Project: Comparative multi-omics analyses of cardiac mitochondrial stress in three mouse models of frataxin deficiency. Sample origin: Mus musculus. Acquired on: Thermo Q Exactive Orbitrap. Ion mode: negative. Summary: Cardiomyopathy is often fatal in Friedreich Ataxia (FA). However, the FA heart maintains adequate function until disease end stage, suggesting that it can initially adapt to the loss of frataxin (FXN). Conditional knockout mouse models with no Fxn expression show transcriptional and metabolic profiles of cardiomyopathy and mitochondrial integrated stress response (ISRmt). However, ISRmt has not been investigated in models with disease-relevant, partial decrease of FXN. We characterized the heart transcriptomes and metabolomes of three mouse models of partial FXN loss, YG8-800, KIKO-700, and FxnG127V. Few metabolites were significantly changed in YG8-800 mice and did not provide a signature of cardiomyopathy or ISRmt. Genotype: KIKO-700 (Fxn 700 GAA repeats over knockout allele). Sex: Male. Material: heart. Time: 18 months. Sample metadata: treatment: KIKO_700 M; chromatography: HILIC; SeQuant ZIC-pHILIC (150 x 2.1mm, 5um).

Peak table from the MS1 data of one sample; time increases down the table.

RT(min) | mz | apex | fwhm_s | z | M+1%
10.86 | 89.002 | 3.6e4 | 40 | - | -
10.86 | 376.101 | 3.5e4 | 7 | - | -
10.86 | 160.061 | 3.4e4 | 17 | - | -
10.86 | 244.023 | 3.3e4 | 7 | - | -
10.86 | 180.067 | 3.3e4 | 53 | - | -
10.86 | 198.008 | 3.2e4 | 21 | - | -
10.86 | 172.001 | 3.2e4 | 12 | - | -
10.86 | 138.982 | 3.1e4 | 12 | - | -
10.86 | 259.052 | 3.1e4 | 9 | - | -
10.86 | 155.010 | 3.0e4 | 21 | - | -
10.86 | 118.969 | 3.0e4 | 21 | - | -
10.86 | 116.983 | 2.8e4 | 27 | - | -
10.88 | 318.042 | 1.5e5 | 12 | - | -
10.88 | 275.054 | 1.3e5 | 13 | - | -
10.88 | 348.087 | 1.3e5 | 12 | - | -
10.88 | 229.083 | 1.2e5 | 15 | - | -
10.88 | 170.833 | 1.1e5 | 15 | - | -
10.88 | 269.081 | 6.3e4 | 12 | - | -
10.88 | 156.043 | 6.2e4 | 11 | - | -
10.88 | 210.972 | 5.7e4 | 9 | - | -
10.88 | 324.123 | 5.6e4 | 7 | - | -
10.88 | 277.051 | 4.8e4 | 12 | - | -
10.88 | 246.057 | 4.7e4 | 15 | - | -
10.88 | 228.000 | 4.5e4 | 17 | - | -
10.88 | 186.052 | 4.0e4 | 7 | - | -
10.88 | 190.015 | 3.9e4 | 31 | - | -
10.88 | 174.947 | 3.6e4 | 7 | - | -
10.88 | 147.041 | 3.5e4 | 7 | - | -
10.88 | 362.103 | 3.4e4 | 10 | - | -
10.88 | 144.870 | 3.2e4 | 9 | - | -
10.88 | 146.867 | 3.2e4 | 6 | - | -
10.88 | 344.146 | 3.2e4 | 5 | - | -
10.88 | 189.077 | 2.8e4 | 19 | - | -
10.88 | 113.061 | 2.7e4 | 15 | - | -
10.90 | 161.057 | 1.3e5 | 11 | - | -
10.90 | 254.882 | 1.2e5 | 10 | - | -
10.90 | 209.934 | 1.1e5 | 11 | - | -
10.90 | 237.124 | 1.1e5 | 16 | - | -
10.90 | 252.884 | 9.7e4 | 10 | - | -
10.90 | 350.114 | 9.4e4 | 13 | - | -
10.90 | 372.118 | 6.5e4 | 10 | - | -
10.90 | 320.039 | 6.2e4 | 10 | - | -
10.90 | 336.141 | 5.6e4 | 9 | - | -
10.90 | 339.063 | 5.5e4 | 6 | - | -
10.90 | 211.931 | 4.7e4 | 9 | - | -
10.90 | 286.105 | 4.7e4 | 10 | - | -
10.90 | 116.046 | 4.6e4 | 12 | - | -
10.90 | 188.093 | 4.5e4 | 15 | - | -
10.90 | 213.017 | 3.6e4 | 12 | - | -
10.90 | 160.025 | 3.3e4 | 21 | - | -
10.90 | 169.098 | 3.2e4 | 13 | - | -
10.90 | 307.080 | 3.2e4 | 7 | - | -
10.90 | 152.936 | 3.2e4 | 15 | - | -
10.92 | 94.925 | 1.2e5 | 13 | - | -
10.92 | 148.061 | 1.0e5 | 15 | - | -
10.92 | 192.023 | 9.7e4 | 22 | - | -
10.92 | 168.836 | 6.6e4 | 15 | - | -
10.92 | 192.958 | 6.5e4 | 21 | - | -
10.92 | 184.061 | 6.3e4 | 27 | - | -
10.92 | 168.914 | 6.0e4 | 16 | - | -
10.92 | 204.015 | 5.5e4 | 18 | - | -
10.92 | 300.120 | 4.4e4 | 10 | - | -
10.92 | 877.157 | 4.2e4 | 5 | - | -
10.92 | 207.015 | 4.1e4 | 21 | - | -
10.92 | 170.911 | 4.1e4 | 13 | - | -
10.92 | 330.131 | 3.9e4 | 7 | - | -
10.92 | 404.104 | 3.6e4 | 16 | - | -
10.92 | 143.046 | 3.4e4 | 21 | - | -
10.92 | 132.946 | 3.0e4 | 16 | - | -
10.92 | 327.087 | 2.9e4 | 7 | - | -
10.92 | 83.014 | 2.9e4 | 22 | - | -
10.92 | 233.030 | 2.8e4 | 56 | - | -
10.94 | 135.895 | 1.6e5 | 22 | - | -
10.94 | 154.869 | 1.4e5 | 11 | - | -
10.94 | 321.130 | 1.3e5 | 13 | - | -
10.94 | 170.997 | 9.6e4 | 21 | - | -
10.94 | 140.012 | 8.7e4 | 6 | - | -
10.94 | 231.099 | 7.8e4 | 18 | - | -
10.94 | 298.104 | 6.2e4 | 10 | - | -
10.94 | 96.987 | 5.6e4 | 19 | - | -
10.94 | 357.142 | 5.2e4 | 9 | - | -
10.94 | 259.093 | 4.8e4 | 9 | - | -
10.94 | 216.088 | 4.5e4 | 21 | - | -
10.94 | 130.015 | 4.5e4 | 22 | - | -
10.94 | 179.020 | 4.2e4 | 19 | - | -
10.94 | 130.062 | 4.0e4 | 13 | - | -
10.94 | 144.006 | 3.9e4 | 19 | - | -
10.94 | 190.036 | 3.9e4 | 19 | - | -
10.94 | 162.077 | 3.6e4 | 22 | - | -
10.94 | 100.961 | 3.5e4 | 24 | - | -
10.94 | 196.986 | 2.9e4 | 17 | - | -
10.94 | 228.009 | 2.9e4 | 16 | - | -
10.94 | 187.072 | 2.8e4 | 10 | - | -
10.94 | 209.067 | 2.7e4 | 7 | - | -
10.96 | 266.088 | 1.3e5 | 10 | - | -
10.96 | 293.099 | 1.1e5 | 6 | - | -
10.96 | 72.009 | 1.1e5 | 15 | - | -
10.96 | 116.972 | 7.3e4 | 23 | - | -
10.96 | 299.103 | 5.0e4 | 5 | - | -
10.96 | 272.007 | 4.9e4 | 7 | - | -
10.96 | 125.047 | 3.7e4 | 53 | - | -
10.96 | 389.039 | 3.6e4 | 13 | - | -
10.96 | 154.993 | 2.8e4 | 19 | - | -
10.96 | 194.906 | 2.5e4 | 7 | - | -
10.96 | 112.023 | 2.2e4 | 17 | - | -
10.98 | 212.062 | 1.2e5 | 7 | - | -
10.98 | 302.055 | 6.0e4 | 16 | - | -
10.98 | 128.010 | 2.9e4 | 24 | - | -
10.98 | 363.989 | 2.6e4 | 5 | - | -
10.98 | 142.917 | 2.3e4 | 6 | - | -
10.98 | 193.035 | 2.3e4 | 10 | - | -
11.00 | 343.082 | 1.5e5 | 11 | - | -
11.00 | 561.111 | 1.3e5 | 7 | - | -
11.00 | 414.119 | 6.6e4 | 8 | - | -
11.00 | 686.099 | 6.4e4 | 7 | - | -
11.00 | 472.064 | 6.3e4 | 6 | - | -
11.00 | 353.048 | 6.0e4 | 30 | - | -
11.00 | 216.994 | 4.3e4 | 19 | - | -
11.00 | 73.905 | 3.6e4 | 5 | - | -
11.00 | 202.072 | 3.5e4 | 19 | - | -
11.00 | 318.001 | 2.9e4 | 5 | - | -
11.00 | 232.047 | 2.8e4 | 7 | - | -
11.00 | 141.056 | 2.6e4 | 8 | - | -
11.00 | 253.093 | 2.1e4 | 24 | - | -
11.02 | 688.172 | 1.2e5 | 11 | 1 | 28
11.02 | 444.033 | 1.2e5 | 12 | - | -
11.02 | 204.034 | 1.2e5 | 10 | - | -
11.02 | 409.051 | 5.5e4 | 11 | - | -
11.02 | 512.103 | 5.4e4 | 6 | - | -
11.02 | 365.986 | 3.4e4 | 7 | - | -
11.02 | 613.151 | 3.2e4 | 7 | - | -
11.02 | 316.004 | 3.2e4 | 7 | - | -
11.02 | 200.056 | 3.0e4 | 9 | - | -
11.02 | 172.061 | 2.6e4 | 26 | - | -
11.02 | 628.090 | 2.6e4 | 6 | - | -
11.04 | 382.033 | 1.3e5 | 8 | - | -
11.04 | 346.222 | 6.0e4 | 8 | - | -
11.04 | 384.030 | 5.5e4 | 7 | - | -
11.04 | 753.085 | 4.6e4 | 10 | - | -
11.04 | 553.128 | 4.2e4 | 10 | - | -
11.04 | 128.046 | 3.0e4 | 10 | - | -
11.04 | 270.946 | 2.6e4 | 6 | - | -
11.04 | 818.134 | 2.0e4 | 7 | - | -
11.04 | 367.985 | 1.7e4 | 7 | - | -
11.06 | 272.045 | 8.7e4 | 14 | - | -
11.06 | 157.062 | 3.5e4 | 8 | - | -
11.06 | 77.128 | 2.8e4 | 8 | - | -
11.06 | 443.039 | 2.6e4 | 10 | - | -
11.06 | 179.997 | 2.4e4 | 14 | - | -
11.08 | 77.016 | 1.4e5 | 11 | - | -
11.08 | 715.101 | 1.3e5 | 14 | 1 | 37
11.08 | 73.793 | 9.8e4 | 12 | - | -
11.08 | 77.015 | 6.4e4 | 12 | - | -
11.08 | 356.104 | 5.6e4 | 14 | - | -
11.08 | 73.905 | 4.0e4 | 8 | - | -
11.08 | 583.141 | 3.1e4 | 11 | - | -
11.10 | 542.114 | 1.4e5 | 11 | 1 | 28
11.10 | 445.981 | 1.4e5 | 12 | 1 | 20
11.10 | 86.516 | 1.2e5 | 13 | - | -
11.10 | 218.035 | 1.1e5 | 13 | - | -
11.10 | 96.009 | 6.5e4 | 417 | - | -
11.10 | 556.093 | 6.1e4 | 13 | - | -
11.10 | 138.031 | 5.2e4 | 29 | - | -
11.10 | 667.125 | 4.9e4 | 12 | - | -
11.10 | 167.046 | 4.5e4 | 127 | - | -
11.10 | 171.041 | 2.0e4 | 8 | - | -
11.12 | 78.958 | 9.3e4 | 12 | - | -
11.12 | 980.185 | 7.8e4 | 10 | 1 | 34
11.12 | 236.078 | 6.1e4 | 19 | - | -
11.12 | 696.126 | 3.9e4 | 10 | - | -
11.12 | 220.032 | 3.6e4 | 10 | - | -
11.12 | 118.041 | 2.2e4 | 14 | - | -
11.14 | 346.084 | 1.2e5 | 13 | - | -
11.14 | 249.055 | 6.4e4 | 13 | - | -
11.14 | 876.184 | 5.3e4 | 10 | - | -
11.14 | 117.039 | 3.8e4 | 114 | - | -
11.14 | 70.350 | 2.1e4 | 7 | - | -
11.14 | 136.991 | 2.0e4 | 15 | - | -
11.16 | 428.058 | 1.5e5 | 15 | - | -
11.16 | 529.122 | 1.5e5 | 11 | 1 | 23
11.16 | 332.045 | 1.1e5 | 15 | - | -
11.16 | 78.959 | 3.6e4 | 21 | - | -
11.16 | 89.003 | 2.4e4 | 17 | - | -
11.18 | 221.067 | 5.6e4 | 51 | - | -
11.18 | 401.130 | 4.5e4 | 21 | - | -
11.18 | 291.027 | 3.1e4 | 30 | - | -
11.18 | 504.045 | 2.5e4 | 13 | - | -
11.18 | 420.549 | 2.5e4 | 10 | - | -
11.18 | 256.236 | 2.1e4 | 24 | - | -
11.20 | 377.113 | 1.5e5 | 13 | 1 | 16
11.20 | 205.035 | 3.2e4 | 16 | - | -
11.20 | 149.988 | 2.6e4 | 10 | - | -
11.20 | 148.044 | 2.0e4 | 18 | - | -
11.22 | 106.005 | 1.1e5 | 265 | - | -
11.22 | 228.064 | 4.1e4 | 12 | - | -
11.22 | 297.076 | 3.6e4 | 10 | - | -
11.22 | 469.126 | 3.3e4 | 9 | - | -
11.22 | 112.056 | 3.0e4 | 33 | - | -
11.22 | 263.035 | 2.8e4 | 17 | - | -
11.22 | 386.003 | 2.7e4 | 10 | - | -
11.22 | 150.042 | 2.7e4 | 23 | - | -
11.22 | 112.048 | 2.4e4 | 19 | - | -
11.22 | 655.105 | 1.9e4 | 15 | - | -
11.22 | 429.063 | 1.9e4 | 11 | - | -
11.22 | 119.030 | 1.7e4 | 12 | - | -
11.22 | 187.072 | 1.7e4 | 15 | - | -
11.24 | 122.000 | 1.1e5 | 242 | - | -
11.24 | 573.128 | 4.9e4 | 13 | - | -
11.24 | 94.981 | 4.0e4 | 15 | - | -
11.24 | 836.205 | 3.1e4 | 7 | - | -
11.24 | 388.001 | 2.9e4 | 10 | - | -
11.24 | 135.056 | 1.7e4 | 11 | - | -
11.26 | 341.109 | 1.1e5 | 19 | - | -
11.26 | 489.143 | 4.9e4 | 10 | - | -
11.26 | 72.574 | 4.3e4 | 9 | - | -
11.26 | 139.040 | 2.8e4 | 47 | - | -
11.26 | 72.573 | 2.2e4 | 9 | - | -
11.26 | 940.207 | 2.2e4 | 6 | - | -
11.26 | 160.061 | 1.9e4 | 11 | - | -
11.26 | 111.045 | 1.8e4 | 23 | - | -
11.26 | 185.118 | 1.8e4 | 23 | - | -
11.26 | 191.035 | 1.7e4 | 15 | - | -
11.28 | 87.020 | 6.8e4 | 418 | - | -
11.28 | 243.098 | 5.1e4 | 15 | - | -
11.28 | 150.991 | 5.0e4 | 259 | - | -
11.28 | 178.014 | 4.6e4 | 316 | - | -
11.28 | 297.022 | 4.5e4 | 13 | - | -
11.28 | 671.156 | 4.4e4 | 13 | - | -
11.28 | 960.223 | 3.1e4 | 6 | - | -
11.28 | 615.126 | 2.7e4 | 18 | - | -
11.28 | 76.012 | 2.4e4 | 74 | - | -
11.28 | 97.029 | 1.7e4 | 21 | - | -
11.28 | 139.023 | 1.4e4 | 19 | - | -
11.30 | 272.089 | 9.1e4 | 16 | - | -
11.30 | 675.121 | 7.9e4 | 15 | 1 | 30
11.30 | 498.103 | 7.0e4 | 13 | - | -
11.30 | 76.521 | 4.6e4 | 13 | - | -
11.30 | 150.001 | 4.2e4 | 11 | - | -
11.30 | 202.026 | 4.1e4 | 23 | - | -
11.30 | 285.022 | 3.0e4 | 11 | - | -
11.30 | 404.043 | 2.9e4 | 5 | - | -
11.30 | 318.076 | 2.1e4 | 7 | - | -
11.30 | 145.087 | 1.9e4 | 17 | - | -
11.30 | 588.111 | 1.8e4 | 9 | - | -
11.30 | 254.078 | 1.5e4 | 9 | - | -
11.30 | 133.041 | 1.4e4 | 11 | - | -
11.32 | 406.002 | 5.2e4 | 12 | - | -
11.32 | 982.202 | 3.6e4 | 10 | - | -
11.32 | 121.040 | 3.0e4 | 64 | - | -
11.32 | 796.225 | 2.4e4 | 6 | - | -
11.32 | 197.056 | 2.1e4 | 13 | - | -
11.35 | 143.108 | 4.1e4 | 125 | - | -
11.35 | 306.217 | 3.5e4 | 13 | - | -
11.35 | 309.084 | 2.5e4 | 12 | - | -
11.35 | 118.041 | 2.3e4 | 9 | - | -
11.35 | 128.018 | 2.0e4 | 28 | - | -
11.35 | 149.035 | 1.7e4 | 7 | - | -
11.35 | 278.034 | 1.7e4 | 7 | - | -
11.35 | 697.102 | 1.4e4 | 11 | - | -
11.37 | 635.143 | 1.1e5 | 11 | 1 | 37
11.37 | 631.177 | 5.1e4 | 12 | - | -
11.37 | 227.202 | 2.1e4 | 18 | - | -
11.37 | 166.054 | 1.8e4 | 13 | - | -
11.39 | 356.059 | 8.0e4 | 18 | - | -
11.39 | 174.017 | 6.7e4 | 12 | - | -
11.39 | 194.046 | 2.5e4 | 26 | - | -
11.39 | 299.025 | 1.9e4 | 6 | - | -
11.39 | 153.067 | 1.6e4 | 12 | - | -
11.41 | 128.039 | 1.3e5 | 23 | - | -
11.41 | 503.112 | 9.7e4 | 10 | - | -
11.41 | 281.027 | 6.9e4 | 12 | - | -
11.41 | 488.162 | 6.4e4 | 9 | - | -
11.41 | 321.087 | 5.1e4 | 18 | - | -
11.41 | 338.066 | 5.0e4 | 16 | - | -
11.41 | 128.041 | 4.8e4 | 23 | - | -
11.41 | 404.054 | 3.7e4 | 7 | - | -
11.41 | 611.161 | 3.3e4 | 18 | - | -
11.41 | 166.014 | 2.8e4 | 24 | - | -
11.41 | 329.112 | 2.7e4 | 11 | - | -
11.41 | 657.123 | 2.7e4 | 7 | - | -
11.41 | 163.004 | 2.5e4 | 96 | - | -
11.41 | 343.126 | 2.0e4 | 11 | - | -
11.41 | 335.065 | 1.5e4 | 10 | - | -
11.43 | 475.112 | 8.7e4 | 10 | 1 | 28
11.43 | 268.086 | 6.5e4 | 12 | - | -
11.43 | 497.094 | 5.5e4 | 9 | - | -
11.43 | 491.076 | 3.1e4 | 10 | - | -
11.43 | 169.051 | 2.6e4 | 93 | - | -
11.43 | 136.015 | 2.1e4 | 5 | - | -
11.45 | 493.109 | 1.1e5 | 15 | 1 | 17
11.45 | 304.079 | 1.0e5 | 13 | - | -
11.45 | 146.031 | 4.5e4 | 5 | - | -
11.45 | 87.045 | 4.5e4 | 17 | - | -
11.45 | 413.080 | 3.3e4 | 13 | - | -
11.45 | 247.093 | 2.8e4 | 11 | - | -
11.45 | 104.043 | 2.4e4 | 30 | - | -
11.45 | 120.035 | 2.2e4 | 73 | - | -
11.45 | 239.140 | 2.1e4 | 74 | - | -
11.45 | 134.049 | 1.5e4 | 12 | - | -
11.47 | 293.099 | 1.3e5 | 12 | - | -
11.47 | 515.091 | 1.1e5 | 13 | - | -
11.47 | 201.981 | 6.7e4 | 15 | - | -
11.47 | 343.091 | 3.4e4 | 8 | - | -
11.47 | 232.083 | 3.1e4 | 12 | - | -
11.47 | 145.618 | 2.9e4 | 10 | - | -
11.47 | 156.001 | 2.2e4 | 85 | - | -
11.47 | 135.056 | 2.0e4 | 10 | - | -
11.49 | 331.046 | 1.3e5 | 12 | - | -
11.49 | 331.055 | 4.2e4 | 12 | - | -
11.49 | 228.036 | 3.7e4 | 13 | - | -
11.49 | 169.062 | 3.3e4 | 85 | - | -
11.49 | 500.081 | 3.0e4 | 7 | - | -
11.49 | 353.028 | 2.9e4 | 12 | - | -
11.49 | 139.999 | 2.8e4 | 45 | - | -
11.49 | 484.116 | 2.6e4 | 8 | - | -
11.49 | 130.999 | 2.1e4 | 11 | - | -
11.51 | 183.971 | 1.2e5 | 13 | - | -
11.51 | 244.023 | 9.3e4 | 15 | - | -
11.51 | 244.014 | 7.4e4 | 17 | - | -
11.51 | 152.002 | 6.6e4 | 11 | - | -
11.51 | 185.057 | 4.7e4 | 15 | - | -
11.51 | 203.067 | 4.2e4 | 13 | - | -
11.51 | 182.046 | 3.9e4 | 67 | - | -
11.51 | 359.045 | 3.8e4 | 11 | - | -
11.51 | 151.061 | 3.4e4 | 112 | - | -
11.51 | 144.006 | 3.3e4 | 36 | - | -
11.51 | 181.025 | 3.2e4 | 35 | - | -
11.51 | 146.475 | 2.7e4 | 8 | - | -
11.51 | 137.011 | 2.5e4 | 7 | - | -
11.51 | 138.982 | 2.5e4 | 21 | - | -
11.51 | 169.087 | 2.5e4 | 10 | - | -
11.51 | 441.099 | 2.2e4 | 8 | - | -
11.53 | 193.035 | 1.5e5 | 13 | - | -
11.53 | 228.049 | 1.5e5 | 17 | - | -
11.53 | 455.095 | 1.4e5 | 10 | 1 | 15
11.53 | 317.057 | 5.9e4 | 12 | - | -
11.53 | 266.005 | 4.9e4 | 11 | - | -
11.53 | 477.076 | 4.6e4 | 7 | - | -
11.53 | 293.042 | 4.5e4 | 12 | - | -
11.53 | 146.289 | 4.3e4 | 10 | - | -
11.53 | 478.099 | 3.7e4 | 8 | - | -
11.53 | 204.030 | 3.5e4 | 13 | - | -
11.53 | 99.045 | 3.1e4 | 85 | - | -
11.53 | 573.128 | 3.1e4 | 9 | - | -
11.53 | 357.134 | 3.0e4 | 8 | - | -
11.53 | 704.109 | 2.9e4 | 10 | - | -
11.53 | 595.109 | 2.7e4 | 11 | - | -
11.53 | 215.960 | 2.4e4 | 10 | - | -
11.53 | 127.076 | 1.7e4 | 18 | - | -
11.55 | 99.020 | 5.8e4 | 124 | - | -
11.55 | 138.031 | 5.5e4 | 89 | - | -
11.55 | 416.141 | 4.7e4 | 9 | - | -
11.55 | 204.004 | 4.4e4 | 16 | - | -
11.55 | 145.805 | 4.4e4 | 10 | - | -
11.55 | 100.040 | 4.1e4 | 92 | - | -
11.55 | 650.214 | 3.8e4 | 8 | - | -
11.55 | 173.045 | 3.6e4 | 50 | - | -
11.55 | 364.037 | 2.8e4 | 10 | - | -
11.55 | 655.105 | 2.4e4 | 10 | - | -
11.55 | 136.991 | 2.2e4 | 35 | - | -
11.57 | 128.073 | 2.8e4 | 35 | - | -
11.57 | 227.961 | 2.6e4 | 10 | - | -
11.57 | 140.072 | 2.0e4 | 39 | - | -
11.57 | 162.056 | 1.9e4 | 16 | - | -
11.57 | 119.039 | 1.7e4 | 21 | - | -
11.59 | 302.055 | 7.3e4 | 11 | - | -
11.59 | 788.088 | 6.2e4 | 15 | - | -
11.59 | 337.078 | 5.7e4 | 12 | - | -
11.59 | 213.017 | 3.2e4 | 15 | - | -
11.59 | 280.104 | 2.8e4 | 13 | - | -
11.59 | 278.034 | 2.4e4 | 7 | - | -
11.59 | 169.098 | 1.9e4 | 14 | - | -
11.59 | 358.092 | 1.9e4 | 10 | - | -
11.61 | 160.061 | 1.4e5 | 14 | - | -
11.61 | 124.004 | 1.2e5 | 400 | - | -
11.61 | 634.153 | 1.0e5 | 9 | 1 | 21
11.61 | 257.176 | 4.1e4 | 75 | - | -
11.61 | 626.603 | 3.2e4 | 10 | - | -
11.61 | 168.005 | 2.3e4 | 45 | - | -
11.61 | 303.042 | 2.2e4 | 5 | - | -
11.61 | 175.051 | 1.9e4 | 40 | - | -
11.63 | 132.024 | 1.3e5 | 16 | - | -
11.63 | 267.072 | 1.3e5 | 16 | - | -
11.63 | 132.022 | 7.6e4 | 10 | - | -
11.63 | 323.047 | 7.3e4 | 6 | - | -
11.63 | 428.026 | 3.1e4 | 11 | - | -
11.63 | 656.135 | 2.4e4 | 5 | - | -
11.63 | 169.025 | 1.7e4 | 24 | - | -
11.65 | 251.052 | 1.4e5 | 17 | - | -
11.65 | 294.083 | 1.2e5 | 7 | - | -
11.65 | 456.085 | 3.4e4 | 5 | - | -
11.65 | 150.001 | 3.3e4 | 6 | - | -
11.65 | 125.047 | 2.7e4 | 6 | - | -
11.65 | 181.062 | 2.4e4 | 80 | - | -
11.65 | 122.976 | 2.1e4 | 51 | - | -
11.65 | 145.087 | 1.9e4 | 26 | - | -
11.65 | 216.088 | 1.8e4 | 9 | - | -
11.67 | 487.100 | 1.3e5 | 12 | 1 | 18
11.67 | 441.079 | 6.5e4 | 7 | - | -
11.67 | 132.040 | 4.1e4 | 16 | - | -
